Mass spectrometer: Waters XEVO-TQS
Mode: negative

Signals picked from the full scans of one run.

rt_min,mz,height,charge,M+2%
5.74,136.183,3.3e7,-,-
5.74,295.122,2.5e7,-,-
5.74,295.186,2.3e7,-,-
5.74,295.058,2.1e7,-,-
5.74,294.866,2.1e7,-,-
5.74,294.930,1.9e7,-,-
5.74,295.250,1.9e7,-,-
5.74,294.994,1.9e7,-,-
5.74,295.314,1.7e7,-,-
5.74,295.378,1.6e7,-,-
5.74,294.738,1.5e7,-,-
5.78,135.543,2.4e7,-,-
6.05,135.671,3.2e7,-,-
6.08,298.900,3.4e7,-,-
6.08,299.476,3.2e7,-,-
6.08,136.119,3.2e7,-,-
6.12,297.235,1.3e8,-,-
6.12,297.299,1.3e8,-,-
6.12,297.363,1.3e8,-,-
6.12,297.427,1.3e8,-,-
6.12,296.659,1.3e8,-,-
6.12,297.555,1.3e8,-,-
6.12,297.619,1.3e8,-,-
6.12,297.684,1.3e8,-,-
6.12,297.491,1.3e8,-,-
6.12,296.723,1.3e8,-,-
6.12,296.787,1.3e8,-,-
6.12,296.851,1.3e8,-,-
6.12,296.915,1.3e8,-,-
6.12,296.979,1.3e8,-,-
6.12,297.171,1.3e8,-,-
6.12,297.043,1.3e8,-,-
6.12,297.107,1.3e8,-,-
6.12,297.748,1.3e8,-,-
6.12,297.876,1.1e8,-,-
6.12,297.812,1.1e8,-,-
6.12,296.595,1.1e8,-,-
6.12,298.196,9.9e7,-,-
6.12,297.940,9.6e7,-,-
6.12,298.132,9.5e7,-,-
6.12,298.004,9.4e7,-,-
6.12,298.068,9.3e7,-,-
6.12,298.324,9.2e7,-,-
6.12,298.388,9.0e7,-,-
6.12,298.260,9.0e7,-,-
6.12,298.452,7.2e7,-,-
6.12,298.516,6.2e7,-,-
6.12,298.580,5.9e7,-,-
6.12,298.644,5.3e7,-,-
6.12,298.708,4.3e7,-,-
6.12,296.531,3.9e7,-,-
6.12,135.991,3.9e7,-,-
6.12,135.863,3.8e7,-,-
6.12,298.836,3.6e7,-,-
6.12,135.927,3.6e7,-,-
6.12,135.735,3.5e7,-,-
6.12,299.220,3.5e7,-,-
6.12,299.156,3.5e7,-,-
6.12,299.092,3.5e7,-,-
6.12,135.799,3.4e7,-,-
6.12,299.028,3.3e7,-,-
6.12,299.348,3.2e7,-,-
6.12,298.772,3.2e7,-,-
6.12,299.284,3.1e7,-,-
6.12,298.964,3.0e7,-,-
6.12,135.607,3.0e7,-,-
6.12,299.412,2.9e7,-,-
6.12,299.540,2.2e7,-,-
6.12,299.605,1.8e7,-,-
6.12,61.765,1.5e7,-,-
6.15,135.479,2.1e7,-,-
6.29,136.055,4.0e7,-,-
6.29,136.311,3.2e7,-,-
6.29,322.976,1.9e7,-,-
6.29,323.232,1.7e7,-,-
6.29,322.848,1.7e7,-,-
6.29,323.104,1.7e7,-,-
6.29,323.296,1.6e7,-,-
6.29,323.040,1.6e7,-,-
6.29,323.360,1.5e7,-,-
6.29,323.168,1.5e7,-,-
6.29,322.912,1.5e7,-,-
6.29,323.424,1.5e7,-,-
6.29,61.829,1.4e7,-,-
6.29,61.701,1.4e7,-,-
6.29,61.637,1.4e7,-,-
6.32,311.002,1.3e8,-,-
6.32,310.938,1.3e8,-,-
6.32,310.874,1.3e8,-,-
6.32,310.810,1.3e8,-,-
6.32,310.746,1.3e8,-,-
6.32,310.682,1.3e8,-,-
6.32,310.618,1.3e8,-,-
6.32,311.322,1.3e8,-,-
6.32,311.258,1.3e8,-,-
6.32,311.066,1.3e8,-,-
6.32,311.194,1.3e8,-,-
6.32,311.130,1.3e8,-,-
6.32,311.386,1.3e8,-,-
6.32,311.450,1.3e8,-,-
6.32,312.667,1.3e8,-,-
6.32,312.603,1.3e8,-,-
6.32,312.475,1.3e8,-,-
6.32,312.347,1.3e8,-,-
6.32,312.283,1.3e8,-,-
6.32,312.155,1.3e8,-,-
6.32,311.963,1.3e8,-,-
6.32,311.899,1.3e8,-,-
6.32,311.771,1.3e8,-,-
6.32,311.707,1.3e8,-,-
6.32,311.643,1.3e8,-,-
6.32,311.579,1.3e8,-,-
6.32,311.515,1.3e8,-,-
6.32,312.731,1.3e8,-,-
6.32,312.795,1.3e8,-,-
6.32,312.859,1.2e8,-,-
6.32,310.554,1.2e8,-,-
6.32,312.923,1.1e8,-,-
6.32,312.987,1.1e8,-,-
6.32,313.179,1.1e8,-,-
6.32,313.115,9.9e7,-,-
6.32,313.051,9.8e7,-,-
6.32,313.243,9.4e7,-,-
6.32,313.307,9.4e7,-,-
6.32,313.371,8.4e7,-,-
6.32,313.499,8.3e7,-,-
6.32,313.435,7.8e7,-,-
6.32,313.564,7.3e7,-,-
6.32,313.628,6.4e7,-,-
6.32,310.490,5.8e7,-,-
6.32,313.692,5.0e7,-,-
6.32,310.426,4.2e7,-,-
6.32,440.982,3.7e7,-,-
6.32,313.756,3.6e7,-,-
6.32,441.046,3.3e7,-,-
6.32,441.302,3.2e7,-,-
6.32,441.238,3.2e7,-,-
6.32,441.174,3.2e7,-,-
6.32,441.110,3.1e7,-,-
6.32,310.362,3.0e7,-,-
6.32,440.854,2.8e7,-,-
6.32,313.820,2.7e7,-,-
6.32,441.558,2.7e7,-,-
6.32,441.622,2.6e7,-,-
6.32,440.790,2.5e7,-,-
6.32,441.430,2.5e7,-,-
6.32,440.726,2.4e7,-,-
6.32,310.298,2.4e7,-,-
6.32,313.884,2.4e7,-,-
6.32,441.494,2.3e7,-,-
6.32,441.686,2.1e7,-,-
6.32,313.948,2.1e7,-,-
6.32,440.662,2.0e7,-,-
6.32,314.076,1.8e7,-,-
6.32,314.268,1.7e7,-,-
6.32,310.234,1.7e7,-,-
6.32,441.750,1.6e7,-,-
6.32,314.012,1.6e7,-,-
6.32,314.332,1.5e7,-,-
6.36,312.539,1.3e8,-,-
6.36,312.411,1.3e8,-,-
6.36,312.219,1.3e8,-,-
6.36,312.091,1.3e8,-,-
6.36,311.835,1.3e8,-,-
6.36,312.027,1.3e8,-,-
6.36,440.918,2.7e7,-,-
6.36,441.366,2.6e7,-,-
6.36,175.504,1.5e7,-,-
6.39,174.927,8.4e7,-,-
6.39,175.055,7.9e7,-,-
6.39,174.991,7.7e7,-,-
6.39,175.248,6.6e7,-,-
6.39,175.312,5.3e7,-,-
6.39,136.247,3.5e7,-,-
6.39,146.750,1.7e7,-,-
6.39,147.134,1.7e7,-,-
6.39,146.686,1.6e7,-,-
6.42,174.863,8.1e7,-,-
6.42,174.799,7.6e7,-,-
6.42,174.607,7.5e7,-,-
6.42,174.671,7.4e7,-,-
6.42,174.735,7.2e7,-,-
6.42,175.120,7.1e7,-,-
6.42,175.184,7.1e7,-,-
6.42,174.543,6.0e7,-,-
6.42,174.479,4.7e7,-,-
6.42,175.376,4.2e7,-,-
6.42,175.440,2.8e7,-,-
6.42,174.415,2.6e7,-,-
6.42,146.942,1.8e7,-,-
6.46,304.791,1.5e7,-,-
6.53,325.025,1.3e8,-,-
6.53,325.153,1.3e8,-,-
6.53,325.217,1.3e8,-,-
6.53,325.089,1.3e8,-,-
6.53,326.818,1.3e8,-,-
6.53,326.946,1.2e8,-,-
6.53,327.202,1.2e8,-,-
6.53,327.266,1.1e8,-,-
6.53,327.330,1.1e8,-,-
6.53,327.458,9.9e7,-,-
6.53,327.586,7.8e7,-,-
6.53,324.513,6.4e7,-,-
6.53,327.715,5.0e7,-,-
6.53,455.068,4.5e7,-,-
6.53,327.779,3.4e7,-,-
6.53,324.449,2.5e7,-,-
6.53,328.035,2.1e7,-,-
6.56,326.050,1.3e8,-,-
6.56,326.114,1.3e8,-,-
6.56,326.178,1.3e8,-,-
6.56,326.242,1.3e8,-,-
6.56,326.306,1.3e8,-,-
6.56,326.370,1.3e8,-,-
6.56,326.434,1.3e8,-,-
6.56,326.498,1.3e8,-,-
6.56,325.986,1.3e8,-,-
6.56,325.345,1.3e8,-,-
6.56,325.409,1.3e8,-,-
6.56,325.473,1.3e8,-,-
6.56,325.601,1.3e8,-,-
6.56,325.665,1.3e8,-,-
6.56,325.730,1.3e8,-,-
6.56,325.794,1.3e8,-,-
6.56,325.858,1.3e8,-,-
6.56,325.922,1.3e8,-,-
6.56,325.537,1.3e8,-,-
6.56,326.562,1.3e8,-,-
6.56,326.626,1.3e8,-,-
6.56,326.690,1.3e8,-,-
6.56,324.641,1.3e8,-,-
6.56,324.705,1.3e8,-,-
6.56,324.769,1.3e8,-,-
6.56,324.897,1.3e8,-,-
6.56,324.961,1.3e8,-,-
6.56,325.281,1.3e8,-,-
6.56,324.833,1.3e8,-,-
6.56,324.577,1.3e8,-,-
6.56,326.754,1.3e8,-,-
6.56,327.138,1.2e8,-,-
6.56,327.074,1.1e8,-,-
6.56,327.394,1.1e8,-,-
6.56,326.882,1.0e8,-,-
6.56,327.010,1.0e8,-,-
6.56,327.522,8.7e7,-,-
6.56,327.650,5.9e7,-,-
6.56,455.132,4.2e7,-,-
6.56,455.196,4.0e7,-,-
6.56,454.876,4.0e7,-,-
6.56,454.940,3.9e7,-,-
6.56,455.004,3.9e7,-,-
6.56,455.260,3.7e7,-,-
6.56,454.812,3.7e7,-,-
6.56,455.324,3.6e7,-,-
6.56,455.388,3.3e7,-,-
6.56,454.748,3.1e7,-,-
6.56,454.684,3.0e7,-,-
6.56,455.452,2.4e7,-,-
6.56,455.580,2.4e7,-,-
6.56,455.516,2.4e7,-,-
6.56,455.644,2.3e7,-,-
6.56,455.708,2.2e7,-,-
6.56,328.291,2.0e7,-,-
6.56,327.843,2.0e7,-,-
6.56,454.620,1.9e7,-,-
6.56,328.227,1.9e7,-,-
6.56,327.971,1.8e7,-,-
6.56,328.163,1.7e7,-,-
6.56,328.355,1.7e7,-,-
6.56,328.419,1.7e7,-,-
6.56,328.099,1.6e7,-,-
6.56,455.772,1.4e7,-,-
6.76,340.393,1.3e8,-,-
6.76,340.521,1.3e8,-,-
6.76,340.585,1.3e8,-,-
6.76,340.649,1.2e8,-,-
6.76,338.600,1.2e8,-,-
6.76,340.713,1.1e8,-,-
6.76,340.777,8.5e7,-,-
6.76,340.841,7.3e7,-,-
6.76,340.905,6.8e7,-,-
6.76,341.289,6.8e7,-,-
6.76,341.097,6.8e7,-,-
6.76,341.033,6.6e7,-,-
6.76,341.225,6.6e7,-,-
6.76,341.161,6.6e7,-,-
6.76,341.417,6.0e7,-,-
6.76,341.353,5.9e7,-,-
6.76,340.969,5.9e7,-,-
6.76,341.545,5.3e7,-,-
6.76,341.481,5.2e7,-,-
6.76,338.536,4.3e7,-,-
6.76,341.673,4.0e7,-,-
6.76,341.609,3.9e7,-,-
6.76,341.737,2.7e7,-,-
6.76,341.801,2.1e7,-,-
6.76,468.962,1.9e7,-,-
6.76,469.602,1.6e7,-,-
6.76,469.410,1.6e7,-,-
6.76,469.666,1.6e7,-,-
6.76,469.538,1.6e7,-,-
6.80,340.457,1.3e8,-,-
6.80,340.329,1.3e8,-,-
6.80,340.265,1.3e8,-,-
6.80,340.201,1.3e8,-,-
6.80,339.240,1.3e8,-,-
6.80,339.176,1.3e8,-,-
6.80,339.112,1.3e8,-,-
6.80,338.984,1.3e8,-,-
6.80,338.856,1.3e8,-,-
6.80,338.792,1.3e8,-,-
6.80,338.664,1.3e8,-,-
6.80,339.048,1.3e8,-,-
6.80,339.304,1.3e8,-,-
6.80,340.137,1.3e8,-,-
6.80,340.072,1.3e8,-,-
6.80,340.008,1.3e8,-,-
6.80,339.944,1.3e8,-,-
6.80,339.880,1.3e8,-,-
6.80,339.816,1.3e8,-,-
6.80,339.752,1.3e8,-,-
6.80,339.688,1.3e8,-,-
6.80,339.624,1.3e8,-,-
6.80,339.560,1.3e8,-,-
6.80,339.496,1.3e8,-,-
6.80,339.432,1.3e8,-,-
6.80,339.368,1.3e8,-,-
6.80,338.728,1.3e8,-,-
6.80,338.920,1.3e8,-,-
6.80,469.154,2.1e7,-,-
6.80,468.833,1.9e7,-,-
6.80,469.026,1.8e7,-,-
6.80,469.282,1.7e7,-,-
6.80,469.346,1.7e7,-,-
6.80,468.898,1.6e7,-,-
6.80,469.218,1.5e7,-,-
7.00,250.043,1.6e7,-,-
7.17,233.201,3.0e7,-,-
7.17,236.531,1.8e7,-,-
7.17,230.320,1.8e7,-,-
7.17,236.659,1.7e7,-,-
7.17,236.979,1.5e7,-,-
7.17,236.595,1.5e7,-,-
7.21,232.433,4.5e7,-,-
7.21,236.851,1.7e7,-,-
7.21,234.226,1.5e7,-,-
7.24,159.878,1.9e7,-,-
7.24,258.175,1.5e7,-,-
7.27,159.686,1.7e7,-,-
7.27,259.584,1.6e7,-,-
7.31,230.704,2.9e7,-,-
7.31,257.791,2.1e7,-,-
7.31,258.047,2.0e7,-,-
7.31,159.942,1.7e7,-,-
7.31,159.814,1.6e7,-,-
7.31,160.070,1.5e7,-,-
7.31,310.490,1.5e7,-,-
7.31,160.006,1.5e7,-,-
7.34,230.960,3.1e7,-,-
7.34,257.983,2.4e7,-,-
7.34,234.290,2.3e7,-,-
7.34,310.554,2.1e7,-,-
7.34,159.622,1.7e7,-,-
7.34,160.198,1.6e7,-,-
7.34,259.648,1.5e7,-,-
7.34,259.776,1.4e7,-,-
7.38,257.919,2.2e7,-,-
7.44,257.855,2.4e7,-,-
7.51,234.546,4.2e7,-,-
7.51,230.384,2.1e7,-,-
7.55,232.753,6.4e7,-,-
7.55,232.817,5.4e7,-,-
7.55,233.009,4.9e7,-,-
7.55,234.738,4.6e7,-,-
7.55,233.137,4.0e7,-,-
7.55,234.610,3.8e7,-,-
7.55,234.482,3.6e7,-,-
7.55,230.832,2.9e7,-,-
7.55,235.186,2.3e7,-,-
7.55,233.265,1.9e7,-,-
7.55,253.564,1.8e7,-,-
7.58,232.689,5.6e7,-,-
7.58,232.881,5.5e7,-,-
7.58,232.497,5.0e7,-,-
7.58,233.073,4.8e7,-,-
7.58,234.802,4.0e7,-,-
7.58,234.866,4.0e7,-,-
7.58,234.994,3.9e7,-,-
7.58,235.058,3.5e7,-,-
7.58,234.418,3.1e7,-,-
7.58,230.640,3.0e7,-,-
7.58,235.250,1.7e7,-,-
7.58,237.043,1.5e7,-,-
7.61,236.723,1.7e7,-,-
7.65,234.930,4.0e7,-,-
7.65,232.305,3.5e7,-,-
7.65,258.111,1.8e7,-,-
7.65,236.467,1.5e7,-,-
7.65,230.256,1.4e7,-,-
7.68,232.625,5.5e7,-,-
